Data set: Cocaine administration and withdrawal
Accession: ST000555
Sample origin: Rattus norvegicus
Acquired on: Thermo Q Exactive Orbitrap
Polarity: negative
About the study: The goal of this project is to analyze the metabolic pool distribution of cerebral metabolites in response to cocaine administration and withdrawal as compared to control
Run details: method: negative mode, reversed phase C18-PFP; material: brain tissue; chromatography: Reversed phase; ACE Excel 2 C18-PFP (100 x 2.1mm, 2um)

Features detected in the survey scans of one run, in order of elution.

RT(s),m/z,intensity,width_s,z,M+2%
57,567.0,6.6e3,2,1,12
57,502.1,6.3e3,2,-,-
57,200.2,6.1e3,3,-,-
58,589.0,2.4e4,1,1,-
58,187.1,1.0e4,2,-,-
58,542.2,7.2e3,2,1,21
58,372.1,2.4e4,2,1,-
58,245.2,1.4e4,2,1,-
58,487.1,5.6e3,2,1,18
59,243.1,2.4e4,2,1,-
59,255.2,1.5e4,3,-,-
59,872.8,1.5e4,3,1,14
60,363.0,3.7e4,2,1,4
60,413.2,1.6e4,5,-,-
60,111.1,9.0e3,2,-,-
60,147.1,8.9e3,3,-,-
60,342.2,7.9e3,2,-,-
61,249.1,6.1e3,3,-,-
61,925.2,1.9e4,10,1,24
62,230.2,1.3e4,2,-,-
62,262.1,7.2e3,2,1,-
62,978.3,3.4e4,4,-,-
62,397.1,2.6e4,2,1,17
62,631.2,2.5e4,2,1,23
62,303.0,2.1e4,2,1,-
62,358.1,7.6e3,4,-,-
62,154.1,7.4e3,4,-,-
62,729.1,5.8e3,4,1,-
62,749.0,5.8e3,3,-,-
62,459.2,5.3e3,2,-,-
63,121.0,2.3e4,4,-,-
63,245.1,1.1e4,3,-,-
63,300.0,7.8e3,3,1,-
63,628.1,6.7e3,2,1,-
63,253.1,2.5e4,3,-,-
63,975.9,2.2e4,3,1,-
63,271.1,1.2e4,3,-,-
63,402.1,1.0e4,2,1,-
63,533.2,5.4e3,3,1,21
63,145.0,1.4e4,2,-,-
